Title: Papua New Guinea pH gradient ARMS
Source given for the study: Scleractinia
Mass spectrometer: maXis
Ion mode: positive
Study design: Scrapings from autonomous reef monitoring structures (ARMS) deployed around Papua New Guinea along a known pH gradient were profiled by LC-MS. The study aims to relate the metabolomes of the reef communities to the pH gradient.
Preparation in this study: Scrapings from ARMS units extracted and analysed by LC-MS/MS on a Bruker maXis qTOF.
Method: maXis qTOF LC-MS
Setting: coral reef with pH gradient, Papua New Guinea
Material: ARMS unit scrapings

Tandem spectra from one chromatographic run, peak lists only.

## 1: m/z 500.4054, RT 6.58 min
149.129 / 760
157.140 / 408
166.059 / 373
236.146 / 907
243.134 / 380
260.062 / 464
267.014 / 408
294.928 / 373
313.120 / 380
388.241 / 633
394.303 / 443
409.284 / 478
458.228 / 999
482.360 / 401

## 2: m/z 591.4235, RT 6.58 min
104.110 / 999
121.103 / 793
145.098 / 766
179.101 / 876
183.027 / 698
269.106 / 793
281.106 / 903
285.137 / 725
288.162 / 753
305.017 / 725
365.128 / 671
458.112 / 739
589.362 / 711
589.406 / 821

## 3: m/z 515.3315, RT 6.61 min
114.090 / 479
145.100 / 487
158.959 / 439
162.101 / 422
173.127 / 479
236.931 / 585
272.125 / 511
279.117 / 536
435.249 / 479
437.265 / 495
446.250 / 455
453.305 / 999
459.285 / 788
460.296 / 463

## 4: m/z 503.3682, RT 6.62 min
135.007 / 527
168.020 / 582
194.999 / 490
196.988 / 647
220.943 / 573
226.954 / 564
236.143 / 999
237.150 / 916
256.901 / 536
446.284 / 509
463.268 / 509
500.372 / 509
501.323 / 878
501.390 / 850

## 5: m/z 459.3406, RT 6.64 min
187.107 / 717
196.011 / 858
217.070 / 788
238.136 / 816
246.085 / 872
250.160 / 731
262.916 / 858
283.211 / 802
287.204 / 999
289.915 / 717
322.208 / 731
361.192 / 900
427.309 / 816
434.108 / 774

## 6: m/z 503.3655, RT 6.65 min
178.087 / 861
184.016 / 649
184.121 / 724
194.996 / 674
226.950 / 687
298.889 / 649
350.899 / 749
359.292 / 674
378.295 / 749
408.188 / 737
415.336 / 762
459.241 / 999
486.376 / 712
501.391 / 737

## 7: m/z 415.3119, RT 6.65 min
133.102 / 923
173.012 / 999
184.005 / 848
187.096 / 620
194.933 / 651
205.080 / 742
209.090 / 742
220.931 / 712
258.709 / 848
262.172 / 757
327.204 / 651
357.171 / 696
371.151 / 666
375.145 / 651

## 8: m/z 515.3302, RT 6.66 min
146.986 / 824
193.083 / 824
235.157 / 662
243.942 / 685
244.225 / 697
252.146 / 673
264.853 / 766
267.099 / 732
310.916 / 744
319.140 / 744
353.260 / 999
403.173 / 673
456.971 / 708
460.223 / 673

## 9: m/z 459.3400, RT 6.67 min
90.977 / 927
107.961 / 738
162.093 / 753
219.136 / 796
234.078 / 854
235.151 / 999
250.123 / 912
267.164 / 840
276.976 / 869
277.079 / 782
293.144 / 782
429.097 / 724
443.308 / 796
457.235 / 796

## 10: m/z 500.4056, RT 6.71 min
109.102 / 112
144.103 / 90
169.024 / 109
187.041 / 98
236.148 / 999
237.152 / 163
238.155 / 97
268.212 / 90
298.074 / 90
365.202 / 90
372.163 / 101
482.386 / 389
483.377 / 154
498.379 / 92

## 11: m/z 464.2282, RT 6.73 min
112.075 / 713
178.151 / 662
250.175 / 999
251.159 / 683
265.174 / 724
286.156 / 672
295.188 / 703
319.203 / 652
328.901 / 703
347.099 / 662
385.285 / 785
396.219 / 938
413.836 / 683
421.274 / 826

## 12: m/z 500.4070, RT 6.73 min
141.091 / 156
144.105 / 279
169.027 / 183
185.032 / 164
218.130 / 164
223.039 / 145
224.146 / 153
230.934 / 166
236.148 / 999
282.899 / 158
327.295 / 276
365.152 / 150
482.379 / 213
497.367 / 136

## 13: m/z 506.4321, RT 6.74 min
121.101 / 320
133.106 / 285
177.106 / 259
308.258 / 592
335.233 / 276
341.297 / 342
367.216 / 276
404.350 / 999
405.355 / 368
408.123 / 289
426.910 / 280
470.397 / 272
471.386 / 267
488.411 / 579

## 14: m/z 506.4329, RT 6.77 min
195.010 / 188
200.069 / 161
218.989 / 166
308.258 / 487
333.182 / 149
386.337 / 139
404.349 / 999
405.358 / 154
437.157 / 158
461.260 / 178
477.316 / 168
487.268 / 154
488.410 / 712
489.414 / 256

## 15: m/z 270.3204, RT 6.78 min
115.052 / 362
117.069 / 688
131.082 / 402
133.067 / 212
141.068 / 999
142.077 / 234
143.086 / 238
146.105 / 322
153.075 / 263
155.084 / 615
157.102 / 223
166.074 / 238
168.093 / 333
169.100 / 739

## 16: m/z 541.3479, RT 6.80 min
121.103 / 768
184.073 / 646
249.050 / 646
279.901 / 622
288.139 / 622
301.136 / 694
315.198 / 999
333.119 / 768
344.213 / 694
350.888 / 658
367.189 / 792
425.127 / 634
434.875 / 670
454.281 / 646

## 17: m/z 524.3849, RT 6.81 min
104.107 / 679
132.057 / 127
144.057 / 170
162.014 / 123
174.099 / 123
181.026 / 130
184.074 / 773
205.120 / 999
207.128 / 125
221.082 / 175
262.255 / 134
330.119 / 132
435.302 / 160
486.407 / 140

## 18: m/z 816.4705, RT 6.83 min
158.965 / 735
226.947 / 837
268.164 / 999
309.174 / 778
469.340 / 881
471.347 / 735
548.297 / 837
572.978 / 896
655.389 / 867
677.257 / 808
690.163 / 925
695.884 / 970
787.694 / 778
814.364 / 823

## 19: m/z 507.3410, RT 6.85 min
196.164 / 188
277.221 / 135
308.264 / 133
309.267 / 256
386.350 / 190
387.357 / 125
404.354 / 690
405.361 / 232
422.219 / 129
470.405 / 131
471.416 / 165
488.410 / 999
489.414 / 238
491.327 / 125

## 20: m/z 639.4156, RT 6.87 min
288.913 / 731
326.187 / 495
392.227 / 661
393.245 / 551
485.305 / 999
486.306 / 574
496.804 / 527
503.851 / 527
544.845 / 527
547.348 / 503
603.372 / 590
621.389 / 959
622.395 / 857
637.375 / 551

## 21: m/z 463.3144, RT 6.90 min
142.059 / 240
149.089 / 298
170.109 / 276
176.106 / 267
184.067 / 249
215.077 / 249
223.059 / 262
231.024 / 258
292.972 / 267
294.311 / 999
333.133 / 258
335.254 / 258
341.180 / 271
406.218 / 249

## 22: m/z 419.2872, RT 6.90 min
130.999 / 420
133.099 / 634
146.978 / 468
149.024 / 420
155.069 / 428
185.129 / 460
199.087 / 484
250.166 / 436
286.903 / 555
287.128 / 452
292.131 / 412
293.135 / 999
349.207 / 555
363.251 / 539

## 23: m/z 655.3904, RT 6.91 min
119.081 / 512
123.040 / 495
133.096 / 563
243.931 / 470
252.042 / 452
257.129 / 452
278.135 / 495
300.024 / 487
337.148 / 478
357.147 / 521
437.211 / 606
475.533 / 649
477.723 / 435
653.388 / 999

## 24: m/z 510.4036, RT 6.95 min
58.047 / 195
104.107 / 999
105.108 / 163
107.967 / 245
124.996 / 265
167.985 / 195
184.068 / 466
248.237 / 178
326.149 / 166
368.318 / 242
471.385 / 332
507.316 / 172
508.340 / 381
508.447 / 186

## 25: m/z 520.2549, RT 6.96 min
187.039 / 271
211.031 / 250
228.927 / 271
378.300 / 262
383.949 / 275
402.265 / 254
433.223 / 288
434.219 / 258
454.841 / 275
460.219 / 478
478.315 / 309
479.273 / 292
517.362 / 999
518.380 / 635

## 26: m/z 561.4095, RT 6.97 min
150.080 / 796
154.083 / 780
167.086 / 890
173.082 / 765
184.053 / 999
220.925 / 796
251.121 / 780
288.913 / 812
294.941 / 827
331.236 / 921
335.123 / 796
349.178 / 968
407.130 / 827
421.069 / 812

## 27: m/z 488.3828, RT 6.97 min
123.084 / 408
124.002 / 387
165.155 / 467
220.928 / 343
243.183 / 394
258.939 / 430
317.087 / 474
320.035 / 379
330.230 / 394
367.333 / 357
413.241 / 365
423.253 / 379
451.265 / 365
470.361 / 999

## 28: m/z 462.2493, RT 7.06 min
207.080 / 571
213.082 / 670
214.127 / 724
226.934 / 560
233.064 / 681
260.899 / 604
303.229 / 637
365.200 / 791
367.287 / 604
373.235 / 582
383.181 / 582
397.295 / 714
403.292 / 604
415.955 / 999

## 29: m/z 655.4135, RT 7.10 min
158.961 / 541
174.957 / 495
247.135 / 495
371.220 / 504
409.226 / 578
444.265 / 532
446.304 / 696
501.289 / 660
501.360 / 596
506.310 / 532
537.247 / 495
597.353 / 687
598.367 / 999
653.410 / 522

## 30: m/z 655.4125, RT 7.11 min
169.157 / 560
323.278 / 543
371.221 / 534
409.235 / 560
435.005 / 500
435.694 / 465
481.243 / 560
501.303 / 999
518.235 / 465
519.259 / 517
586.411 / 465
597.367 / 577
598.352 / 689
635.424 / 508

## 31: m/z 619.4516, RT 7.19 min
109.103 / 980
147.084 / 582
155.112 / 564
199.143 / 934
210.129 / 675
221.155 / 638
262.925 / 860
265.156 / 629
268.214 / 555
277.216 / 555
284.151 / 582
288.928 / 611
289.150 / 601
321.175 / 999

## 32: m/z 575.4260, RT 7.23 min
109.099 / 940
111.119 / 793
123.116 / 999
125.136 / 808
155.073 / 793
155.177 / 837
165.162 / 852
253.089 / 970
288.929 / 910
305.162 / 822
333.336 / 881
428.868 / 881
482.157 / 970
507.124 / 866

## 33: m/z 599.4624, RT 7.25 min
122.095 / 854
221.078 / 880
224.154 / 657
262.922 / 999
273.064 / 828
322.260 / 670
327.930 / 723
338.271 / 710
339.285 / 697
396.133 / 670
398.299 / 933
521.276 / 670
574.334 / 749
596.479 / 841

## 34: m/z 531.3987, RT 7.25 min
140.144 / 247
236.147 / 319
236.914 / 205
357.166 / 257
362.872 / 209
410.840 / 252
432.850 / 209
478.841 / 252
483.184 / 205
495.339 / 999
496.348 / 319
497.329 / 209
514.238 / 276
522.776 / 262

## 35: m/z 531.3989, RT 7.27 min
190.044 / 956
191.061 / 985
194.085 / 883
226.072 / 767
233.128 / 912
309.135 / 825
326.897 / 810
349.185 / 796
363.161 / 897
372.151 / 883
375.947 / 767
378.835 / 956
420.171 / 897
459.134 / 999

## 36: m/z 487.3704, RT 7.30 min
122.102 / 331
159.051 / 325
220.999 / 313
237.154 / 325
309.181 / 355
311.245 / 343
315.809 / 385
327.174 / 313
361.207 / 355
367.194 / 999
374.278 / 325
378.653 / 325
439.134 / 439
447.300 / 307

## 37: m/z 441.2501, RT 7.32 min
139.105 / 734
173.087 / 626
182.967 / 614
183.102 / 650
193.088 / 710
209.113 / 662
211.141 / 614
275.124 / 638
289.143 / 746
333.239 / 722
390.219 / 674
410.261 / 999
439.235 / 759
439.323 / 759

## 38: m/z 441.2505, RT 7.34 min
126.099 / 469
148.083 / 478
149.090 / 452
168.950 / 521
173.079 / 999
175.044 / 460
187.101 / 495
196.982 / 547
213.162 / 547
235.157 / 599
322.211 / 487
338.203 / 469
341.185 / 434
410.262 / 530

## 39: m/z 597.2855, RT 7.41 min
204.083 / 111
211.152 / 100
226.973 / 116
261.005 / 105
317.902 / 123
391.248 / 111
503.242 / 208
551.273 / 121
553.278 / 999
554.284 / 386
555.217 / 114
555.291 / 160
561.240 / 124
580.274 / 242

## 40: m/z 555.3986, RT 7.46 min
239.088 / 984
241.108 / 793
302.879 / 911
326.885 / 779
351.906 / 779
368.325 / 779
411.268 / 823
418.829 / 793
475.242 / 911
476.240 / 808
499.297 / 837
509.286 / 823
537.250 / 853
553.374 / 999

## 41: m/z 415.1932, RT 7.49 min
113.059 / 155
123.078 / 185
150.127 / 174
156.992 / 152
159.121 / 172
175.085 / 141
183.118 / 138
223.149 / 185
253.166 / 144
263.158 / 152
302.190 / 144
347.193 / 999
348.200 / 152
349.201 / 232

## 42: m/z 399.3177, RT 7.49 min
113.102 / 531
114.099 / 594
116.911 / 495
149.056 / 504
175.022 / 459
269.168 / 486
285.113 / 594
290.081 / 450
293.180 / 459
297.208 / 531
311.284 / 468
341.179 / 999
343.183 / 468
360.201 / 675

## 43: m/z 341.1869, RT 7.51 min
93.079 / 715
105.002 / 641
114.090 / 704
140.041 / 631
145.098 / 820
166.034 / 736
174.131 / 641
179.070 / 704
183.030 / 631
193.052 / 746
205.057 / 999
209.081 / 631
220.059 / 757
251.115 / 673

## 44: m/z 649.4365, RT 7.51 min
99.033 / 68
231.200 / 62
242.936 / 71
250.214 / 60
308.251 / 65
323.193 / 84
326.142 / 69
337.271 / 299
347.103 / 61
347.193 / 999
348.199 / 325
355.229 / 59
537.178 / 61
647.475 / 76

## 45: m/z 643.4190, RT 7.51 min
105.065 / 155
208.067 / 179
279.239 / 144
288.916 / 232
341.177 / 999
342.182 / 397
343.180 / 290
345.159 / 144
347.193 / 146
359.190 / 193
368.231 / 163
576.203 / 144
610.341 / 171
641.410 / 168

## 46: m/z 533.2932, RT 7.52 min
122.111 / 779
135.114 / 823
194.946 / 779
272.900 / 779
279.156 / 808
335.139 / 881
419.312 / 867
433.154 / 852
445.149 / 779
470.056 / 690
477.329 / 837
481.276 / 808
519.353 / 690
531.354 / 999

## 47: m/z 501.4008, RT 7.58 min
168.094 / 63
193.046 / 42
247.253 / 45
273.177 / 999
274.181 / 189
275.176 / 69
279.268 / 40
286.179 / 52
301.143 / 44
317.175 / 69
365.204 / 40
436.095 / 41

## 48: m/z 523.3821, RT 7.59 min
164.075 / 113
173.074 / 220
193.198 / 113
195.941 / 128
206.124 / 109
269.199 / 124
273.177 / 999
274.182 / 205
303.194 / 115
304.158 / 107
313.211 / 109
323.188 / 126
374.200 / 107
379.206 / 107

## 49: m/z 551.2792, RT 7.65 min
134.073 / 517
221.112 / 491
228.115 / 544
249.114 / 482
286.992 / 446
309.130 / 553
358.128 / 544
437.245 / 473
450.258 / 535
451.263 / 482
462.211 / 455
523.277 / 517
533.258 / 642
549.261 / 999

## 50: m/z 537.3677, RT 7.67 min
129.988 / 440
145.097 / 405
172.112 / 412
181.095 / 503
183.107 / 384
194.933 / 510
255.979 / 377
265.967 / 419
282.925 / 419
330.939 / 384
459.180 / 405
460.375 / 447
477.327 / 999
535.186 / 405

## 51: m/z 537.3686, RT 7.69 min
200.957 / 195
220.922 / 198
226.946 / 233
231.130 / 571
262.923 / 185
278.145 / 216
289.146 / 205
325.962 / 216
379.168 / 188
438.488 / 223
468.231 / 261
477.331 / 999
491.184 / 230
530.826 / 174

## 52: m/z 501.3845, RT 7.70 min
158.962 / 999
245.074 / 684
246.922 / 452
267.206 / 684
289.189 / 620
296.166 / 463
299.192 / 536
317.140 / 631
339.227 / 568
367.187 / 967
390.871 / 526
476.276 / 515
482.271 / 547
499.360 / 463

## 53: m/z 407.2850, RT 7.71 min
105.072 / 373
117.070 / 440
129.067 / 413
134.109 / 473
156.136 / 413
157.097 / 653
159.118 / 460
171.115 / 473
209.070 / 380
229.180 / 426
271.241 / 660
281.169 / 999
295.152 / 853
313.264 / 473

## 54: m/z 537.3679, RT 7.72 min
160.082 / 999
220.934 / 674
231.137 / 623
237.112 / 532
249.161 / 856
292.197 / 532
350.851 / 882
353.170 / 571
470.337 / 636
491.226 / 532
535.243 / 636
535.328 / 688
535.409 / 584
535.685 / 558

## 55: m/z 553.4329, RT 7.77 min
109.104 / 101
150.123 / 155
226.948 / 86
248.165 / 86
269.021 / 113
299.194 / 999
311.172 / 78
316.180 / 82
343.216 / 78
350.220 / 91
427.259 / 91
436.228 / 97
489.347 / 82
533.346 / 105

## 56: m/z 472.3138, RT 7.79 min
147.116 / 291
158.961 / 222
199.071 / 259
200.954 / 186
277.181 / 213
315.226 / 195
316.223 / 209
349.200 / 227
412.234 / 236
412.278 / 999
412.339 / 263
413.281 / 685
414.286 / 204
428.275 / 204

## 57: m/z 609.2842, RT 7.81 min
200.953 / 633
297.185 / 544
367.196 / 571
457.515 / 491
475.178 / 464
504.229 / 473
505.285 / 705
531.226 / 687
550.260 / 999
559.228 / 705
565.295 / 500
578.258 / 580
591.259 / 776
607.443 / 553

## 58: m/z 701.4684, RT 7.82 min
200.957 / 158
227.955 / 176
230.154 / 144
239.147 / 161
242.945 / 179
245.015 / 150
293.242 / 187
294.935 / 196
362.925 / 158
373.211 / 999
374.212 / 150
698.385 / 155
699.395 / 147
699.430 / 236

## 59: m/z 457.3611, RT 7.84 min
135.077 / 698
184.978 / 935
258.152 / 999
267.154 / 761
268.115 / 729
283.144 / 618
331.222 / 650
333.138 / 666
393.146 / 634
395.232 / 872
395.319 / 856
434.211 / 650
454.311 / 999
455.338 / 951

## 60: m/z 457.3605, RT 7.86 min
155.116 / 999
165.097 / 968
169.097 / 968
178.064 / 799
182.075 / 938
188.924 / 984
258.086 / 584
297.141 / 769
341.167 / 615
343.195 / 769
361.215 / 676
381.304 / 584
399.235 / 815
455.300 / 753

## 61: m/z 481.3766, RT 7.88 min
112.076 / 472
161.096 / 527
187.113 / 490
188.061 / 536
219.072 / 808
285.084 / 627
311.089 / 481
326.996 / 481
343.196 / 953
349.211 / 999
411.185 / 481
415.146 / 608
441.350 / 536
463.376 / 545

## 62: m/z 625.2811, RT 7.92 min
158.961 / 293
349.204 / 300
465.239 / 273
475.241 / 350
522.260 / 220
538.255 / 999
539.259 / 646
547.226 / 286
556.101 / 220
565.240 / 410
566.255 / 450
607.259 / 256
608.260 / 430
622.257 / 253

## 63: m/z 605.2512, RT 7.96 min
116.082 / 166
158.966 / 150
164.938 / 158
172.993 / 158
311.190 / 171
325.212 / 999
326.216 / 283
331.904 / 152
337.186 / 169
351.122 / 174
413.107 / 207
527.206 / 220
529.234 / 150
603.214 / 338

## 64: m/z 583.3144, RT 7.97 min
153.055 / 74
184.073 / 75
222.092 / 75
240.979 / 82
243.069 / 89
243.944 / 93
293.167 / 84
299.127 / 76
310.863 / 74
311.123 / 208
365.175 / 74
391.115 / 999
392.125 / 247
394.105 / 147

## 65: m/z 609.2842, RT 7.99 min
158.969 / 136
200.950 / 240
531.240 / 518
532.244 / 155
549.348 / 106
550.259 / 200
559.231 / 273
577.259 / 181
591.258 / 999
591.427 / 105
592.264 / 261
593.255 / 161
596.870 / 106
607.250 / 182

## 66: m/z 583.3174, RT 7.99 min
107.964 / 137
174.933 / 130
193.119 / 132
221.153 / 141
226.946 / 134
240.926 / 152
243.948 / 134
311.123 / 362
368.181 / 124
391.114 / 999
392.118 / 358
393.126 / 156
514.227 / 154
515.235 / 249

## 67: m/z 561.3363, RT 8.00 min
107.049 / 183
158.959 / 296
220.933 / 200
221.078 / 427
222.079 / 183
233.080 / 176
247.310 / 179
274.181 / 200
288.917 / 307
309.107 / 231
351.121 / 999
369.134 / 393
493.256 / 207
559.383 / 434

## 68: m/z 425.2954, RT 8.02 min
93.069 / 771
116.913 / 683
127.107 / 708
151.150 / 860
189.017 / 999
190.017 / 734
211.112 / 734
222.905 / 670
290.111 / 809
301.202 / 670
311.182 / 797
320.160 / 658
384.188 / 658
416.086 / 885

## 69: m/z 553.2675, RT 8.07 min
141.088 / 643
142.938 / 698
149.019 / 698
200.952 / 999
262.918 / 999
282.895 / 794
307.220 / 616
350.890 / 630
355.108 / 630
357.215 / 862
359.137 / 616
423.227 / 698
489.244 / 753
495.329 / 671

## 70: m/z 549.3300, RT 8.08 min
195.098 / 108
238.040 / 98
287.125 / 96
352.289 / 134
357.131 / 999
359.147 / 100
369.139 / 114
383.173 / 96
395.816 / 102
460.221 / 102
480.214 / 104
481.250 / 118
481.285 / 136
547.351 / 100

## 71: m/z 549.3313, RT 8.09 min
161.043 / 131
189.011 / 107
223.036 / 111
235.129 / 122
321.015 / 111
322.271 / 120
337.265 / 120
357.129 / 999
358.134 / 148
373.185 / 122
479.236 / 118
481.255 / 270
504.327 / 109
511.368 / 111

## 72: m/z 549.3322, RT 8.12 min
214.107 / 188
235.134 / 160
269.032 / 157
325.191 / 184
327.896 / 166
345.222 / 163
357.129 / 999
358.133 / 529
421.229 / 206
427.264 / 215
490.247 / 157
505.281 / 169
547.231 / 157
549.326 / 172

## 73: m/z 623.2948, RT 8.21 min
173.093 / 166
226.946 / 177
467.300 / 282
499.327 / 172
503.313 / 259
504.316 / 261
529.316 / 182
531.242 / 279
563.354 / 241
564.353 / 264
565.344 / 241
591.259 / 638
621.393 / 733
623.289 / 999

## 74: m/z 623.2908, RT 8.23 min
164.919 / 552
200.951 / 484
337.275 / 373
467.279 / 573
503.318 / 804
531.256 / 426
547.239 / 368
563.349 / 794
591.266 / 489
592.271 / 357
593.253 / 363
620.365 / 389
621.269 / 725
621.395 / 999

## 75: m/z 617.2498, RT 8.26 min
165.092 / 315
194.935 / 320
213.904 / 390
341.748 / 355
498.154 / 310
543.208 / 709
544.204 / 325
544.261 / 355
545.222 / 539
558.232 / 400
560.245 / 310
575.694 / 455
615.353 / 335
617.244 / 999

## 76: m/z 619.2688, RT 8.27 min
161.086 / 135
194.929 / 178
226.956 / 122
264.929 / 141
499.204 / 128
531.900 / 155
543.213 / 320
544.201 / 178
545.221 / 424
546.222 / 226
549.261 / 189
560.234 / 281
564.354 / 124
617.239 / 999

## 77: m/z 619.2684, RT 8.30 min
240.243 / 303
261.140 / 341
274.879 / 303
289.139 / 289
301.209 / 752
521.315 / 387
527.190 / 331
529.345 / 327
543.206 / 849
543.244 / 317
545.211 / 999
560.244 / 583
571.467 / 462
617.238 / 840

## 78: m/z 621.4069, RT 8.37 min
142.941 / 331
164.916 / 645
216.921 / 308
226.947 / 303
231.110 / 320
236.135 / 314
261.148 / 297
289.147 / 291
354.300 / 308
375.265 / 291
503.316 / 999
504.314 / 514
529.345 / 337
530.343 / 297

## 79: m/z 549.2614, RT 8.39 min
211.034 / 242
216.921 / 228
381.300 / 396
412.215 / 242
477.265 / 940
492.236 / 277
503.239 / 410
503.913 / 272
504.266 / 247
505.266 / 999
506.267 / 302
521.292 / 233
531.246 / 465
547.240 / 257

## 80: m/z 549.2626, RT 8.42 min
449.384 / 234
477.261 / 457
478.273 / 293
479.274 / 234
490.236 / 253
493.244 / 226
503.262 / 334
504.257 / 290
505.260 / 999
505.317 / 238
506.256 / 290
521.280 / 472
522.265 / 238
529.499 / 223

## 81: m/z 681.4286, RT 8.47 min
216.930 / 450
226.949 / 755
229.157 / 420
264.200 / 488
329.126 / 412
405.187 / 473
408.205 / 503
463.203 / 427
527.316 / 999
528.332 / 465
604.383 / 427
605.416 / 412
621.388 / 572
663.409 / 435

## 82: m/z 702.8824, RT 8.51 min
205.197 / 233
226.949 / 999
227.955 / 203
249.179 / 226
294.942 / 230
327.942 / 186
362.915 / 350
430.895 / 183
449.353 / 183
499.148 / 166
578.455 / 176
670.474 / 226
698.980 / 170
699.464 / 183

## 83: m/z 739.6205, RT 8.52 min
158.965 / 187
226.947 / 139
330.917 / 215
353.229 / 158
379.242 / 136
381.295 / 999
381.362 / 190
382.303 / 199
421.156 / 136
524.828 / 142
580.362 / 149
621.290 / 174
624.285 / 190
643.278 / 149

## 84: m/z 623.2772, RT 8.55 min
216.926 / 473
226.951 / 830
246.879 / 482
265.972 / 500
315.223 / 518
333.175 / 518
351.068 / 482
375.929 / 509
453.341 / 482
471.275 / 491
503.315 / 999
504.328 / 847
530.333 / 482
621.384 / 526

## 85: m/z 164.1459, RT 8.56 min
106.070 / 111
119.074 / 183
120.082 / 97
133.072 / 158
134.096 / 430
135.104 / 999
136.069 / 158
136.108 / 225
146.073 / 133
146.096 / 142
148.117 / 252
149.112 / 111
150.125 / 139

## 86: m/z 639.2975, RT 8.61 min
200.946 / 507
226.948 / 442
249.185 / 449
414.683 / 435
465.234 / 478
492.215 / 650
521.341 / 678
535.268 / 949
553.275 / 521
561.242 / 492
564.265 / 492
579.265 / 806
595.294 / 564
621.272 / 999

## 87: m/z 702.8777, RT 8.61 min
158.964 / 272
178.098 / 192
189.165 / 148
226.949 / 999
227.955 / 170
362.924 / 458
409.157 / 155
430.919 / 145
477.289 / 148
498.910 / 145
602.274 / 176
603.383 / 152
616.521 / 173
640.419 / 142

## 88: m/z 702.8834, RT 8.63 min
200.946 / 148
226.952 / 999
238.117 / 170
294.928 / 156
294.979 / 154
296.941 / 173
313.229 / 162
317.183 / 156
341.206 / 151
362.925 / 154
430.889 / 148
430.918 / 250
450.894 / 148
491.247 / 140

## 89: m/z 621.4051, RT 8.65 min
158.963 / 417
219.139 / 460
300.167 / 453
311.151 / 424
503.312 / 539
530.349 / 403
545.252 / 539
553.387 / 431
564.283 / 403
576.484 / 475
591.257 / 668
605.274 / 978
606.278 / 999
619.256 / 640

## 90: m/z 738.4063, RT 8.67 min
158.963 / 771
184.067 / 771
275.153 / 899
360.912 / 771
369.155 / 799
375.326 / 856
381.866 / 856
384.211 / 942
385.241 / 842
390.238 / 871
472.916 / 828
485.112 / 828
498.916 / 999
532.993 / 757

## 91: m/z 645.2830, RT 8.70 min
165.094 / 926
200.956 / 901
223.096 / 682
322.901 / 646
417.411 / 792
446.918 / 682
480.307 / 804
494.176 / 767
513.176 / 999
586.307 / 694
587.247 / 731
595.237 / 646
642.435 / 706
643.439 / 719
